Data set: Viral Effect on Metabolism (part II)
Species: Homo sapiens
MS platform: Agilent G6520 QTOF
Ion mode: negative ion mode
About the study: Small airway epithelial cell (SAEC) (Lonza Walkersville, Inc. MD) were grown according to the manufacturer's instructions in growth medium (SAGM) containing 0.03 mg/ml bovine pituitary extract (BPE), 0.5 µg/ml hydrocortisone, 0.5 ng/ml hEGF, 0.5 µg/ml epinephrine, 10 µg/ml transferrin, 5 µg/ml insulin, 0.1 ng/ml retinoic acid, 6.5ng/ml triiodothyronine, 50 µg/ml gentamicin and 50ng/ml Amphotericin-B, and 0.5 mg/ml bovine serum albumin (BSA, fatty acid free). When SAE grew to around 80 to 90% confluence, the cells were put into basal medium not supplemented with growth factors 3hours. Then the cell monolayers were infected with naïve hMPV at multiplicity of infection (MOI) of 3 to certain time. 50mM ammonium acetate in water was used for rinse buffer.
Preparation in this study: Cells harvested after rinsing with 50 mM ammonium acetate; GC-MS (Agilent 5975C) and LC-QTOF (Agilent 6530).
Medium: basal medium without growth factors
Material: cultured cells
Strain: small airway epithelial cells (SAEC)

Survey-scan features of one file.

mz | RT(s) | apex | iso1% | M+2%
530.965 | 817 | 3.8e3 | 16 | -
271.026 | 817 | 2.4e3 | - | -
688.948 | 817 | 2.0e3 | - | -
241.217 | 817 | 1.8e3 | - | -
245.109 | 817 | 1.4e3 | - | -
199.170 | 817 | 1.3e3 | - | -
574.955 | 817 | 1.2e3 | - | -
499.282 | 818 | 1.2e3 | - | -
351.092 | 819 | 1.7e3 | - | -
472.256 | 819 | 1.6e3 | - | -
195.036 | 819 | 1.5e3 | - | -
263.102 | 819 | 1.4e3 | - | -
130.996 | 819 | 1.4e3 | - | -
418.253 | 820 | 1.9e3 | - | -
621.356 | 820 | 1.7e3 | - | -
444.252 | 820 | 1.5e3 | - | -
215.036 | 821 | 1.5e3 | - | -
234.051 | 821 | 1.3e3 | - | -
255.026 | 822 | 3.0e3 | - | -
286.047 | 822 | 1.3e3 | - | -
446.256 | 822 | 1.2e3 | - | -
277.051 | 822 | 1.2e3 | - | -
480.969 | 823 | 3.5e3 | - | -
450.303 | 823 | 1.5e3 | - | -
220.065 | 825 | 2.5e3 | - | -
180.993 | 825 | 1.9e3 | - | -
490.299 | 825 | 1.6e3 | - | -
513.290 | 825 | 1.6e3 | - | -
414.252 | 826 | 2.0e3 | - | -
253.067 | 826 | 2.0e3 | - | -
347.211 | 826 | 1.9e3 | - | -
351.096 | 826 | 1.6e3 | - | -
607.383 | 827 | 4.0e3 | - | -
220.888 | 827 | 2.8e3 | - | -
511.281 | 827 | 1.6e3 | 54 | -
330.983 | 827 | 1.4e3 | - | -
244.906 | 828 | 2.3e3 | - | -
294.903 | 828 | 1.9e3 | - | -
609.355 | 828 | 1.8e3 | - | -
297.201 | 828 | 1.3e3 | - | -
430.972 | 829 | 3.2e3 | - | -
381.183 | 829 | 1.9e3 | - | -
457.283 | 829 | 1.3e3 | - | -
501.272 | 829 | 1.3e3 | - | -
326.851 | 829 | 1.2e3 | - | -
538.959 | 830 | 3.5e3 | - | -
228.932 | 830 | 2.5e3 | - | -
460.301 | 830 | 1.9e3 | - | -
503.279 | 830 | 1.7e3 | - | -
230.991 | 831 | 1.7e3 | - | -
469.253 | 831 | 1.5e3 | - | -
310.878 | 832 | 2.2e3 | - | -
637.350 | 832 | 1.3e3 | - | -
471.265 | 834 | 2.0e3 | - | -
253.071 | 835 | 1.7e3 | - | -
444.242 | 835 | 1.7e3 | - | -
297.104 | 836 | 2.3e3 | - | -
415.276 | 836 | 1.3e3 | - | -
505.276 | 836 | 1.2e3 | - | -
325.021 | 837 | 2.0e3 | - | -
277.054 | 837 | 1.5e3 | - | -
477.324 | 837 | 1.4e3 | - | -
248.054 | 837 | 1.2e3 | - | -
445.279 | 838 | 1.4e3 | - | -
359.203 | 838 | 1.4e3 | - | -
511.288 | 838 | 1.2e3 | - | -
318.148 | 839 | 1.4e3 | - | -
296.086 | 840 | 4.1e3 | - | -
351.094 | 840 | 1.8e3 | - | -
318.068 | 840 | 1.6e3 | - | -
263.105 | 840 | 1.4e3 | - | -
249.028 | 841 | 3.9e3 | - | -
271.078 | 841 | 1.6e3 | - | -
312.062 | 841 | 1.3e3 | - | -
565.321 | 841 | 1.3e3 | - | -
540.309 | 841 | 1.2e3 | - | -
432.264 | 844 | 2.3e3 | - | -
345.089 | 844 | 1.4e3 | - | -
291.101 | 845 | 2.6e3 | - | -
495.270 | 845 | 1.9e3 | - | -
156.949 | 845 | 1.6e3 | - | -
318.262 | 845 | 1.5e3 | - | -
491.285 | 845 | 1.2e3 | - | -
625.393 | 845 | 1.2e3 | - | -
205.054 | 846 | 2.1e3 | - | -
269.044 | 846 | 1.8e3 | - | -
475.299 | 847 | 2.5e3 | - | -
253.069 | 847 | 2.1e3 | - | -
608.383 | 847 | 1.7e3 | - | -
430.247 | 847 | 1.5e3 | - | -
445.276 | 847 | 1.4e3 | - | -
195.038 | 847 | 1.2e3 | - | -
271.027 | 848 | 2.4e3 | - | -
241.215 | 848 | 1.7e3 | - | -
511.278 | 848 | 1.6e3 | - | -
448.268 | 849 | 2.4e3 | - | -
460.294 | 849 | 1.8e3 | - | -
491.276 | 849 | 1.4e3 | - | -
254.024 | 849 | 1.3e3 | - | -
637.347 | 849 | 1.3e3 | - | -
404.231 | 851 | 1.5e3 | - | -
345.093 | 851 | 1.4e3 | - | -
501.270 | 851 | 1.3e3 | - | -
289.111 | 852 | 1.9e3 | - | -
334.142 | 852 | 1.5e3 | - | -
304.169 | 853 | 2.5e3 | - | -
391.246 | 853 | 2.0e3 | - | -
529.281 | 854 | 1.4e3 | - | -
232.923 | 855 | 2.0e3 | - | -
261.128 | 855 | 1.7e3 | - | -
263.100 | 855 | 1.2e3 | - | -
517.281 | 856 | 1.7e3 | - | -
318.259 | 856 | 1.5e3 | - | -
485.263 | 856 | 1.2e3 | - | -
477.317 | 856 | 1.2e3 | - | -
202.054 | 858 | 3.7e3 | - | -
513.285 | 858 | 1.7e3 | - | -
330.984 | 858 | 1.5e3 | - | -
665.339 | 858 | 1.2e3 | - | -
445.281 | 859 | 1.6e3 | - | -
381.184 | 859 | 1.6e3 | 30 | -
234.050 | 859 | 1.5e3 | - | -
516.297 | 859 | 1.3e3 | - | -
501.271 | 859 | 1.2e3 | - | -
957.970 | 860 | 2.7e3 | - | -
253.217 | 860 | 2.7e3 | - | -
241.217 | 860 | 2.3e3 | - | -
281.249 | 860 | 2.1e3 | - | -
119.137 | 860 | 1.5e3 | - | -
325.187 | 860 | 1.4e3 | - | -
337.232 | 860 | 1.4e3 | - | -
499.283 | 860 | 1.4e3 | - | -
419.255 | 860 | 1.3e3 | - | -
417.269 | 861 | 2.3e3 | - | -
444.249 | 861 | 1.5e3 | - | -
361.190 | 861 | 1.3e3 | - | -
262.075 | 862 | 1.9e3 | - | -
365.110 | 862 | 1.5e3 | - | -
502.258 | 862 | 1.2e3 | - | -
174.059 | 863 | 2.7e3 | - | -
591.335 | 864 | 2.2e3 | - | -
365.230 | 864 | 2.0e3 | - | -
474.277 | 864 | 1.8e3 | - | -
230.989 | 865 | 1.6e3 | - | -
339.032 | 866 | 1.8e3 | - | -
230.994 | 866 | 1.4e3 | - | -
565.322 | 866 | 1.4e3 | - | -
404.235 | 867 | 1.3e3 | - | -
263.104 | 868 | 1.4e3 | - | -
477.318 | 868 | 1.3e3 | - | -
334.142 | 869 | 1.5e3 | - | -
345.089 | 869 | 1.4e3 | - | -
499.284 | 869 | 1.3e3 | - | -
463.289 | 870 | 2.7e3 | - | -
460.303 | 870 | 1.6e3 | - | -
513.282 | 870 | 1.5e3 | - | -
195.034 | 870 | 1.3e3 | - | -
650.423 | 870 | 1.2e3 | - | -
253.071 | 871 | 2.2e3 | - | -
445.280 | 871 | 1.8e3 | - | -
497.276 | 871 | 1.7e3 | - | -
277.057 | 871 | 1.6e3 | - | -
257.045 | 871 | 1.3e3 | - | -
511.279 | 872 | 1.6e3 | - | -
365.233 | 874 | 1.9e3 | - | -
406.247 | 875 | 1.3e3 | - | -
239.016 | 876 | 3.2e3 | - | -
409.278 | 876 | 1.3e3 | - | -
253.069 | 877 | 2.0e3 | - | -
248.056 | 877 | 1.4e3 | - | -
345.087 | 878 | 1.8e3 | - | -
293.177 | 878 | 1.7e3 | - | -
444.245 | 879 | 1.5e3 | - | -
505.276 | 879 | 1.3e3 | - | -
388.133 | 879 | 1.3e3 | - | -
277.051 | 879 | 1.2e3 | - | -
588.954 | 880 | 1.2e3 | - | -
490.293 | 881 | 1.5e3 | - | -
387.997 | 882 | 3.6e3 | - | -
673.097 | 882 | 2.2e3 | 38 | -
334.144 | 882 | 1.5e3 | - | -
511.267 | 882 | 1.3e3 | - | -
462.274 | 882 | 1.3e3 | - | -
394.004 | 882 | 1.2e3 | - | -
143.047 | 883 | 3.9e3 | - | -
695.077 | 883 | 1.9e3 | 38 | -
409.979 | 883 | 1.4e3 | - | -
145.056 | 883 | 1.4e3 | - | -
431.272 | 883 | 1.2e3 | - | -
372.021 | 884 | 4.2e3 | 19 | -
514.300 | 884 | 3.4e3 | - | -
128.035 | 884 | 2.8e3 | - | -
254.074 | 884 | 2.4e3 | - | -
238.086 | 884 | 1.8e3 | - | -
480.970 | 884 | 1.4e3 | - | -
651.116 | 885 | 2.7e3 | - | -
679.103 | 885 | 2.6e3 | 30 | -
288.066 | 885 | 2.1e3 | - | -
275.104 | 885 | 1.9e3 | - | -
503.280 | 885 | 1.8e3 | 38 | -
260.087 | 885 | 1.7e3 | - | -
160.008 | 885 | 1.5e3 | - | -
210.087 | 885 | 1.5e3 | - | -
381.987 | 885 | 1.2e3 | - | -
330.984 | 886 | 1.8e3 | - | -
325.020 | 888 | 2.2e3 | - | -
262.079 | 888 | 1.7e3 | - | -
277.056 | 888 | 1.3e3 | - | -
178.984 | 888 | 1.2e3 | - | -
430.972 | 889 | 2.1e3 | - | -
538.958 | 889 | 2.0e3 | - | -
230.989 | 889 | 1.4e3 | - | -
228.090 | 890 | 2.2e3 | - | -
265.148 | 892 | 3.4e3 | - | -
215.036 | 892 | 1.6e3 | - | -
477.322 | 892 | 1.4e3 | - | -
380.975 | 893 | 2.3e3 | - | -
474.277 | 893 | 1.9e3 | - | -
529.286 | 893 | 1.4e3 | - | -
132.997 | 894 | 2.1e3 | - | -
263.043 | 894 | 1.3e3 | - | -
488.964 | 895 | 2.6e3 | - | -
381.182 | 896 | 1.4e3 | - | -
540.311 | 896 | 1.3e3 | - | -
460.298 | 896 | 1.3e3 | - | -
499.280 | 896 | 1.3e3 | - | -
462.283 | 897 | 1.3e3 | - | -
530.293 | 897 | 1.2e3 | - | -
420.255 | 898 | 1.3e3 | - | -
503.275 | 899 | 1.4e3 | - | -
388.975 | 899 | 1.3e3 | - | -
225.076 | 899 | 1.3e3 | - | -
432.265 | 900 | 2.2e3 | - | -
413.157 | 900 | 1.4e3 | - | -
383.035 | 901 | 3.7e3 | 19 | 22
206.073 | 901 | 2.8e3 | - | -
430.246 | 901 | 1.6e3 | - | -
473.022 | 901 | 1.2e3 | - | -
407.054 | 902 | 2.5e3 | - | -
174.957 | 902 | 2.2e3 | - | -
330.983 | 902 | 2.0e3 | - | -
565.314 | 902 | 1.2e3 | - | -
472.256 | 903 | 1.7e3 | - | -
438.964 | 904 | 2.2e3 | - | -
417.269 | 904 | 2.0e3 | - | -
253.068 | 904 | 2.0e3 | - | -
234.051 | 904 | 1.2e3 | - | -
446.262 | 904 | 1.2e3 | - | -
297.025 | 905 | 1.9e3 | - | -
477.321 | 905 | 1.3e3 | - | -
263.042 | 906 | 1.5e3 | - | -
244.905 | 906 | 1.3e3 | - | -
195.035 | 907 | 1.4e3 | - | -
232.925 | 909 | 3.3e3 | - | -
463.291 | 909 | 2.4e3 | - | -
261.126 | 909 | 1.9e3 | - | -
388.970 | 909 | 1.8e3 | - | -
134.974 | 910 | 1.5e3 | - | -
503.282 | 910 | 1.4e3 | - | -
511.284 | 910 | 1.4e3 | - | -
475.297 | 911 | 2.3e3 | - | -
418.251 | 911 | 1.6e3 | - | -
381.183 | 911 | 1.5e3 | - | -
249.026 | 912 | 3.6e3 | - | -
360.067 | 912 | 3.5e3 | - | -
330.988 | 912 | 1.9e3 | - | -
280.984 | 912 | 1.7e3 | - | -
592.330 | 912 | 1.5e3 | - | -
497.276 | 913 | 1.4e3 | - | -
391.248 | 914 | 2.2e3 | - | -
263.105 | 914 | 1.4e3 | - | -
166.025 | 914 | 1.4e3 | - | -
337.232 | 914 | 1.2e3 | - | -
196.995 | 915 | 3.1e3 | - | -
351.090 | 915 | 1.8e3 | - | -
318.261 | 915 | 1.7e3 | - | -
339.029 | 915 | 1.6e3 | - | -
517.281 | 916 | 1.9e3 | 45 | 36
156.952 | 916 | 1.9e3 | - | -
460.304 | 916 | 1.7e3 | - | -
489.284 | 917 | 2.9e3 | - | -
253.072 | 917 | 2.2e3 | - | -
624.404 | 917 | 1.5e3 | - | -
254.024 | 917 | 1.5e3 | - | -
469.256 | 917 | 1.5e3 | - | -
497.273 | 917 | 1.4e3 | - | -
351.012 | 919 | 4.1e3 | - | -
235.181 | 919 | 1.5e3 | - | -
234.048 | 920 | 1.3e3 | - | -
366.984 | 920 | 1.2e3 | - | -
143.108 | 921 | 1.9e3 | - | -
132.999 | 921 | 1.8e3 | - | -
490.300 | 921 | 1.3e3 | - | -
115.077 | 921 | 1.2e3 | - | -
565.324 | 922 | 1.5e3 | - | -
472.263 | 922 | 1.2e3 | - | -
271.080 | 923 | 2.0e3 | - | -
189.056 | 923 | 1.6e3 | - | -
210.032 | 923 | 1.3e3 | - | -
565.317 | 923 | 1.2e3 | - | -
230.993 | 924 | 2.2e3 | - | -
529.279 | 924 | 1.2e3 | - | -
271.082 | 925 | 1.6e3 | - | -
488.284 | 925 | 1.6e3 | - | -
286.048 | 925 | 1.2e3 | - | -
344.011 | 926 | 2.3e3 | - | -
391.250 | 926 | 2.1e3 | - | -
517.281 | 926 | 1.5e3 | - | -
430.243 | 926 | 1.4e3 | - | -
445.276 | 926 | 1.3e3 | - | -
116.072 | 926 | 1.3e3 | - | -
218.069 | 927 | 2.1e3 | - | -
174.957 | 927 | 2.1e3 | - | -
450.310 | 927 | 2.0e3 | - | -
365.229 | 927 | 2.0e3 | - | -
205.057 | 927 | 1.8e3 | - | -
474.283 | 927 | 1.6e3 | - | -
269.044 | 927 | 1.6e3 | - | -
470.251 | 927 | 1.6e3 | - | -
215.037 | 927 | 1.3e3 | - | -
472.254 | 927 | 1.3e3 | - | -
431.268 | 927 | 1.2e3 | - | -
180.994 | 928 | 1.9e3 | - | -
262.076 | 928 | 1.5e3 | - | -
419.267 | 928 | 1.5e3 | - | -
211.061 | 928 | 1.4e3 | - | -
194.980 | 928 | 1.2e3 | - | -
230.986 | 929 | 1.5e3 | - | -
325.176 | 929 | 1.3e3 | - | -
288.974 | 929 | 1.2e3 | - | -
297.202 | 930 | 2.0e3 | - | -
609.354 | 930 | 2.0e3 | - | -
583.348 | 930 | 1.6e3 | - | -
516.305 | 930 | 1.3e3 | - | -
225.073 | 930 | 1.2e3 | - | -
130.993 | 931 | 3.7e3 | - | -
129.020 | 931 | 3.3e3 | - | -
329.035 | 931 | 2.4e3 | - | -
430.248 | 931 | 1.2e3 | - | -
235.181 | 932 | 1.3e3 | - | -
613.139 | 933 | 2.2e3 | 29 | -
253.072 | 933 | 1.9e3 | - | -
375.028 | 933 | 1.6e3 | - | -
187.097 | 934 | 3.3e3 | - | -
145.051 | 934 | 1.5e3 | - | -
477.325 | 934 | 1.3e3 | - | -
117.017 | 935 | 2.6e3 | - | -
517.286 | 935 | 1.3e3 | - | -
490.303 | 935 | 1.2e3 | - | -
71.015 | 936 | 3.7e3 | - | -
154.991 | 936 | 3.4e3 | - | -
152.046 | 936 | 3.2e3 | - | -
364.237 | 937 | 1.7e3 | - | -
205.056 | 937 | 1.3e3 | - | -
236.987 | 937 | 1.2e3 | - | -
212.000 | 939 | 3.9e3 | - | -
146.028 | 939 | 1.3e3 | - | -
68.052 | 940 | 2.8e3 | - | -
463.296 | 940 | 2.1e3 | - | -
232.064 | 940 | 1.5e3 | - | -
249.980 | 940 | 1.4e3 | - | -
168.011 | 942 | 1.8e3 | - | -
215.035 | 942 | 1.3e3 | - | -
154.088 | 943 | 2.5e3 | - | -
230.989 | 943 | 1.4e3 | - | -
337.229 | 944 | 1.3e3 | - | -
471.269 | 944 | 1.2e3 | - | -
171.007 | 945 | 3.6e3 | - | -
229.014 | 945 | 2.9e3 | - | -
302.533 | 946 | 2.6e3 | - | -
666.011 | 946 | 1.6e3 | - | -
629.056 | 947 | 2.6e3 | 33 | -
563.066 | 947 | 1.5e3 | - | -
644.028 | 948 | 3.3e3 | - | -
650.037 | 948 | 3.0e3 | 25 | -
193.984 | 949 | 3.0e3 | - | -
267.046 | 949 | 1.5e3 | - | -
264.040 | 950 | 3.8e3 | - | -
291.101 | 950 | 1.5e3 | - | -
289.035 | 951 | 2.7e3 | - | -
287.028 | 951 | 1.9e3 | - | -
531.094 | 951 | 1.7e3 | - | -
263.037 | 951 | 1.6e3 | - | -
470.252 | 951 | 1.2e3 | - | -
138.981 | 952 | 2.5e3 | - | -
205.054 | 952 | 1.5e3 | - | -
603.002 | 953 | 3.4e3 | - | -
145.016 | 953 | 3.0e3 | - | -
535.036 | 953 | 1.5e3 | - | -
363.012 | 953 | 1.3e3 | - | -
609.012 | 954 | 3.1e3 | - | -
171.067 | 954 | 2.7e3 | - | -
384.990 | 954 | 1.5e3 | - | -
282.022 | 954 | 1.5e3 | - | -
155.947 | 955 | 1.8e3 | - | -
134.916 | 955 | 1.7e3 | - | -
624.985 | 955 | 1.5e3 | - | -
216.919 | 955 | 1.4e3 | - | -
515.292 | 957 | 1.2e3 | - | -
469.043 | 959 | 1.9e3 | - | -
